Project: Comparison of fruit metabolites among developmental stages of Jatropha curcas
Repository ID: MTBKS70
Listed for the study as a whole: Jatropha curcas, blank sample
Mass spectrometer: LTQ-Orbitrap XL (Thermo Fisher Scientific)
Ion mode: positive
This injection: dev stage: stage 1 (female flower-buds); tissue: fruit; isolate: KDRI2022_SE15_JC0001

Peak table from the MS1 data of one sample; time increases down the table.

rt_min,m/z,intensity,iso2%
0.16,132.004,6.3e5,-
0.19,102.091,1.7e6,-
0.38,158.003,4.3e6,-
0.38,102.091,1.7e6,-
0.38,177.034,7.2e5,-
0.38,132.004,6.8e5,-
0.57,158.003,3.6e6,-
0.57,130.008,7.0e5,-
0.92,130.008,7.2e5,-
0.92,177.034,6.3e5,-
1.02,102.091,1.9e6,-
1.08,158.003,3.1e6,-
1.18,130.008,6.3e5,-
1.27,102.091,1.8e6,-
1.37,158.003,3.1e6,-
1.53,158.003,3.0e6,-
1.65,102.091,1.9e6,-
1.78,102.091,2.3e6,-
1.84,177.034,6.2e5,-
2.00,102.091,2.1e6,-
2.13,177.034,6.2e5,-
2.16,102.091,2.4e6,-
2.16,121.122,6.6e5,-
2.45,121.122,7.8e5,-
2.48,158.003,2.5e6,-
2.52,121.122,8.4e5,-
2.77,102.091,2.8e6,-
2.80,177.034,6.2e5,-
2.90,158.003,2.2e6,-
2.90,121.122,1.0e6,-
3.35,102.091,2.7e6,-
3.38,121.122,1.2e6,-
3.76,102.091,2.6e6,-
3.76,158.003,2.1e6,-
4.02,102.091,2.3e6,-
4.08,158.003,2.0e6,-
4.11,102.091,2.7e6,-
4.24,102.091,2.5e6,-
4.43,102.091,2.7e6,-
4.43,121.122,1.6e6,-
4.53,121.122,1.6e6,-
4.56,102.091,2.7e6,-
4.62,110.009,6.5e5,-
4.65,153.033,6.9e5,-
4.68,170.066,3.0e6,-
4.68,112.006,1.3e6,-
4.68,156.014,7.0e5,-
4.71,110.009,1.5e7,-
4.71,153.033,3.7e6,-
4.74,129.040,1.4e6,-
4.76,110.009,2.4e7,-
4.76,152.036,4.3e6,-
4.79,112.007,3.8e6,-
4.79,187.082,7.2e5,-
4.81,172.064,1.3e6,-
4.86,110.009,3.4e7,15
4.86,111.010,4.3e6,-
4.89,151.036,4.9e7,16
4.91,170.067,1.3e7,14
4.91,156.015,3.2e6,-
4.91,182.963,6.9e5,-
4.93,110.009,3.8e7,15
4.93,111.010,5.1e6,3
4.93,423.956,1.4e6,-
4.93,425.953,8.1e5,17
4.93,382.929,6.7e5,-
4.93,424.956,6.6e5,-
4.93,337.970,6.3e5,-
4.96,151.036,5.7e7,14
4.96,223.990,1.4e7,27
4.96,265.016,1.0e7,30
4.96,152.037,7.3e6,6
4.96,128.020,5.8e6,13
4.96,284.047,4.3e6,29
4.96,242.000,3.1e6,27
4.96,129.040,2.4e6,13
4.96,169.046,1.8e6,17
4.96,200.974,1.2e6,26
4.96,243.020,1.2e6,22
4.96,309.975,9.9e5,37
4.96,268.948,7.9e5,-
4.96,129.020,7.4e5,18
4.98,110.009,4.1e7,14
5.01,151.036,5.5e7,15
5.11,110.009,7.3e6,-
5.14,121.122,1.4e6,-
5.23,102.091,2.2e6,-
5.23,810.415,1.5e6,-
5.23,133.097,1.0e6,-
5.26,147.113,6.4e6,-
5.26,121.122,1.5e6,-
5.33,310.810,6.4e5,-
5.36,102.091,1.7e6,-
5.39,212.842,4.3e6,-
5.39,296.804,1.6e6,-
5.39,124.923,1.1e6,-
5.39,214.840,9.1e5,-
5.39,196.868,8.6e5,-
5.39,386.721,6.9e5,-
5.42,380.765,1.3e6,-
5.42,464.727,6.8e5,-
5.47,122.925,1.6e7,20
5.47,190.912,8.8e5,-
5.50,274.874,1.1e6,21
5.50,358.835,8.1e5,28
5.50,526.758,7.7e5,42
5.50,442.797,6.2e5,-
5.53,878.579,6.8e5,105
5.55,122.925,2.2e7,15
5.55,290.847,1.1e7,29
5.55,206.886,1.0e7,22
5.55,542.732,3.7e6,48
5.55,458.771,3.3e6,41
5.55,374.809,2.4e6,37
5.55,626.694,1.5e6,59
5.55,710.655,1.3e6,64
5.55,794.617,1.0e6,70
5.58,175.119,4.6e6,-
5.60,213.075,3.1e6,-
5.60,251.031,1.5e6,-
5.60,189.160,7.7e5,-
5.60,123.594,6.8e5,-
5.60,380.775,6.1e5,-
5.63,174.896,3.0e6,-
5.63,212.852,2.1e6,-
5.63,296.813,9.9e5,-
5.63,102.091,8.6e5,-
5.66,310.829,1.4e6,-
5.66,506.783,6.4e5,-
5.66,176.894,6.2e5,-
5.69,304.150,2.0e6,1
5.69,272.873,1.6e6,-
5.69,370.850,1.1e6,-
5.72,106.050,1.5e7,1
5.72,235.181,3.0e6,-
5.72,266.160,2.8e6,2
5.72,147.076,1.0e6,-
5.72,134.045,8.5e5,-
5.75,102.091,1.7e6,-
5.75,219.027,1.0e6,-
5.78,133.061,6.5e6,1
5.78,150.076,5.1e6,-
5.78,116.034,1.3e6,-
5.78,164.092,9.4e5,-
5.80,134.045,2.0e7,1
5.80,279.048,1.3e6,-
5.83,134.045,1.9e7,1
5.86,147.079,8.5e5,43
5.89,147.076,6.7e7,1
5.89,130.050,7.9e6,1
5.89,293.146,4.3e6,-
5.89,148.080,3.8e6,-
5.89,185.032,2.1e6,7
5.91,104.107,6.5e6,-
5.91,120.066,3.1e6,-
5.91,649.230,1.9e6,-
5.91,104.071,1.5e6,-
5.94,148.061,9.9e5,-
5.97,184.073,1.2e6,-
5.97,252.108,7.2e5,-
5.99,104.107,4.9e7,-
5.99,134.081,6.7e6,1
5.99,120.066,3.7e6,-
5.99,132.066,2.2e6,-
5.99,606.224,1.8e6,-
6.02,104.071,2.6e7,-
6.02,541.117,1.1e6,8
6.02,145.050,9.4e5,-
6.05,104.107,3.4e7,-
6.05,148.061,1.5e7,1
6.05,134.081,8.6e6,1
6.05,650.214,1.2e6,-
6.05,198.097,9.6e5,-
6.07,490.177,6.7e5,-
6.10,520.187,1.4e6,-
6.10,343.124,8.6e5,-
6.10,564.214,8.5e5,-
6.13,258.110,2.7e6,-
6.13,455.116,2.3e6,8
6.13,163.060,2.1e6,-
6.13,121.122,1.5e6,-
6.13,176.103,1.4e6,-
6.13,183.086,7.2e5,-
6.16,417.160,4.5e6,2
6.16,434.187,4.5e6,2
6.16,255.108,2.6e6,2
6.16,166.053,1.1e6,4
6.16,164.092,8.1e5,-
6.19,325.113,2.1e7,2
6.19,198.097,5.0e6,1
6.19,219.027,3.5e6,7
6.19,145.050,2.6e6,-
6.19,366.140,1.7e6,-
6.19,289.092,1.4e6,-
6.19,127.039,1.1e6,-
6.21,180.087,3.2e6,-
6.21,102.091,1.8e6,-
6.21,385.092,1.0e6,-
6.24,256.103,7.2e5,-
6.26,134.081,5.9e6,-
